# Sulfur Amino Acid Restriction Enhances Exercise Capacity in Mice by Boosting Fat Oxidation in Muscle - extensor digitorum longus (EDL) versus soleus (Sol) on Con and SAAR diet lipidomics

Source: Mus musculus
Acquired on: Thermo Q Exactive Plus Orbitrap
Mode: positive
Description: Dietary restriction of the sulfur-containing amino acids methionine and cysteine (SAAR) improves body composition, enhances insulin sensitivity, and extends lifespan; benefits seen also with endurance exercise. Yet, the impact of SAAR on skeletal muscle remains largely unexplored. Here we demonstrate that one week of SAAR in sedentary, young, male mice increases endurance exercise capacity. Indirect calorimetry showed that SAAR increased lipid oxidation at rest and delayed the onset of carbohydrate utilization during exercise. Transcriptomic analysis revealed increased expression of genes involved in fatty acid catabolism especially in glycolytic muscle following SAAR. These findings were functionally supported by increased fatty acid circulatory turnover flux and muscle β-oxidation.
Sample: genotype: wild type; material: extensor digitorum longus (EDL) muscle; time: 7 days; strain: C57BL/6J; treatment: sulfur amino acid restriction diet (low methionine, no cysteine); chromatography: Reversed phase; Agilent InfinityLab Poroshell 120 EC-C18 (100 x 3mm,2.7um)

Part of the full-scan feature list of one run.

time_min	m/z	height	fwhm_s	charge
10.23	904.692	7.3e5	13	1
10.23	407.388	6.9e5	15	1
10.23	442.425	4.1e5	14	-
10.23	524.452	3.9e5	14	-
10.23	361.330	3.3e5	13	-
10.25	332.294	2.4e6	10	1
10.25	546.370	2.2e6	10	1
10.25	494.493	2.0e6	11	1
10.25	532.355	1.9e6	10	1
10.25	417.369	1.5e6	11	1
10.25	468.477	1.1e6	11	1
10.25	560.386	9.6e5	10	1
10.25	558.370	7.0e5	10	1
10.25	576.381	6.9e5	11	1
10.25	482.492	6.6e5	10	1
10.28	447.380	7.9e5	13	1
10.28	440.446	7.6e5	13	1
10.28	425.398	4.0e5	11	-
10.28	899.583	2.8e5	38	-
10.30	328.320	1.4e6	13	1
10.30	679.634	3.1e5	10	1
10.32	364.214	2.2e6	13	-
10.32	482.456	2.1e6	14	1
10.32	538.519	1.5e6	15	1
10.32	564.534	9.5e5	14	1
10.32	487.411	3.3e5	14	-
10.32	552.498	3.3e5	24	1
10.32	495.440	3.2e5	17	-
10.32	561.498	3.2e5	14	-
10.32	387.204	3.1e5	10	-
10.32	253.097	2.7e5	11	-
10.35	552.535	1.5e6	15	1
10.35	860.666	8.4e5	11	1
10.35	505.415	8.4e5	14	1
10.35	566.550	6.5e5	17	1
10.35	610.488	4.7e5	11	-
10.35	411.419	3.6e5	10	-
10.37	699.603	1.3e6	11	1
10.37	382.310	7.4e5	10	1
10.37	491.399	7.4e5	24	1
10.37	764.543	5.7e5	32	1
10.37	351.229	5.7e5	10	-
10.37	480.425	4.2e5	11	-
10.37	517.415	3.8e5	14	1
10.37	674.483	3.8e5	13	-
10.37	594.545	3.3e5	27	1
10.37	291.195	3.0e5	11	-
10.39	361.309	1.2e6	87	1
10.39	346.274	8.6e5	11	1
10.39	370.331	4.4e5	15	-
10.39	462.430	3.8e5	68	-
10.39	838.523	3.4e5	35	1
10.39	798.708	3.3e5	11	1
10.39	486.415	2.8e5	15	-
10.39	352.320	2.8e5	14	-
10.42	856.533	9.7e5	34	1
10.42	428.336	8.0e5	15	1
10.42	676.303	5.9e5	40	1
10.42	359.294	5.2e5	134	1
10.42	994.588	4.6e5	11	1
10.42	331.263	2.8e5	18	-
10.44	305.245	1.1e6	10	-
10.44	816.640	9.7e5	13	1
10.44	425.341	6.1e5	83	-
10.44	411.310	3.5e5	18	-
10.44	557.339	3.3e5	10	-
10.44	300.289	3.3e5	10	-
10.44	446.399	2.8e5	63	-
10.44	317.304	2.7e5	8	-
10.44	556.493	2.7e5	166	-
10.46	261.221	3.3e5	15	-
10.46	460.414	3.1e5	74	-
10.49	674.287	1.3e6	10	1
10.49	566.462	4.1e5	11	-
10.49	715.634	3.1e5	13	-
10.51	485.431	6.0e5	11	1
10.51	622.576	4.6e5	29	1
10.51	472.414	3.5e5	59	-
10.51	408.308	3.0e5	10	-
10.53	373.309	1.8e6	84	1
10.53	383.242	1.0e6	13	1
10.53	365.232	8.9e5	13	1
10.53	407.279	8.3e5	13	1
10.53	405.225	8.0e5	13	1
10.53	346.295	7.5e5	10	-
10.53	540.499	7.4e5	32	1
10.53	351.250	4.6e5	10	-
10.56	772.614	1.2e6	11	1
10.56	820.520	7.4e5	13	1
10.56	688.499	6.3e5	13	1
10.56	396.325	5.9e5	15	1
10.56	523.472	4.2e5	27	1
10.56	448.414	4.0e5	61	-
10.56	424.238	4.0e5	10	-
10.58	709.681	9.5e5	13	1
10.58	259.169	3.9e5	33	-
10.60	779.470	8.5e5	14	1
10.60	692.298	7.6e5	21	1
10.60	341.160	6.4e5	11	-
10.60	327.229	3.8e5	28	-
10.60	693.455	3.5e5	18	-
10.60	397.367	2.9e5	28	-
10.63	546.371	8.8e5	8	1
10.63	590.397	4.1e5	8	-
10.63	574.402	4.1e5	8	1
10.65	473.281	2.2e6	10	1
10.65	352.190	1.9e6	11	1
10.65	560.386	9.4e5	10	1
10.65	477.466	7.2e5	13	1
10.65	572.386	4.8e5	10	1
10.65	313.216	4.2e5	11	-
10.65	522.437	3.2e5	8	-
10.65	324.326	3.0e5	10	-
10.67	395.388	2.3e6	13	-
10.67	828.755	8.4e5	11	1
10.67	816.755	3.6e5	8	1
10.67	517.459	3.0e5	13	-
10.67	973.600	2.9e5	10	1
10.67	968.645	2.8e5	11	1
10.70	751.632	1.2e6	17	1
10.70	728.588	1.1e6	13	1
10.70	393.217	5.2e5	11	-
10.70	582.509	4.0e5	42	1
10.70	367.335	3.5e5	14	-
10.70	307.299	3.2e5	25	-
10.72	982.625	1.3e6	11	1
10.72	701.205	1.2e6	13	1
10.72	500.431	1.0e6	17	1
10.72	298.310	6.7e5	22	-
10.72	411.383	6.3e5	13	-
10.72	723.186	4.7e5	11	1
10.72	349.211	4.1e5	13	-
10.72	987.580	3.8e5	11	1
10.72	718.230	3.1e5	11	-
10.74	800.494	6.1e5	10	1
10.74	418.331	2.9e5	11	-
10.74	584.525	2.7e5	66	-
10.77	341.305	1.5e6	14	1
10.77	674.287	1.4e6	32	1
10.77	658.292	5.6e5	29	1
10.77	996.604	5.2e5	14	1
10.77	524.467	3.6e5	22	-
10.77	655.198	3.1e5	8	-
10.77	398.326	2.9e5	10	-
10.79	359.315	1.4e6	11	1
10.79	346.310	7.8e5	11	-
10.79	510.488	7.7e5	33	1
10.79	615.344	7.2e5	10	1
10.79	462.357	5.6e5	22	-
10.79	306.276	2.9e5	11	-
10.81	363.252	1.7e6	19	1
10.81	385.234	1.6e6	10	1
10.81	547.402	1.3e6	11	1
10.81	684.562	1.1e6	11	1
10.81	561.418	1.1e6	12	1
10.81	417.297	6.2e5	8	-
10.81	349.271	6.1e5	10	-
10.81	714.279	5.8e5	15	1
10.81	493.461	4.9e5	29	-
10.81	455.351	4.7e5	69	-
10.81	395.315	4.5e5	10	-
10.81	698.285	4.0e5	15	-
10.81	591.428	3.9e5	12	-
10.81	575.435	3.8e5	12	-
10.81	478.410	3.6e5	8	-
10.81	377.302	3.5e5	18	-
10.81	420.308	2.8e5	7	-
10.81	453.335	2.7e5	26	-
10.84	704.634	2.1e6	19	1
10.84	423.323	2.1e6	10	1
10.84	377.341	1.8e6	71	1
10.84	397.307	1.1e6	12	1
10.84	353.341	9.6e5	40	-
10.84	416.336	9.4e5	11	-
10.84	363.325	9.2e5	68	1
10.84	395.292	8.3e5	14	1
10.84	423.214	8.2e5	15	1
10.84	339.325	8.2e5	52	-
10.84	255.210	7.8e5	17	1
10.84	360.323	6.8e5	11	-
10.84	483.271	6.8e5	18	-
10.84	570.382	6.6e5	11	1
10.84	519.371	6.6e5	11	1
10.84	365.302	5.8e5	15	-
10.84	556.366	5.8e5	10	-
10.84	774.565	5.3e5	25	1
10.84	311.234	4.8e5	14	-
10.84	371.294	4.6e5	130	-
10.84	563.397	4.5e5	8	-
10.84	363.156	4.4e5	11	-
10.84	317.283	4.3e5	66	-
10.84	456.347	4.0e5	10	-
10.84	407.293	4.0e5	10	-
10.84	301.211	3.8e5	14	-
10.84	532.366	3.7e5	8	-
10.84	293.208	3.7e5	11	-
10.84	721.585	3.6e5	15	-
10.84	437.340	3.6e5	42	-
10.84	696.270	3.4e5	17	-
10.84	483.381	3.3e5	8	-
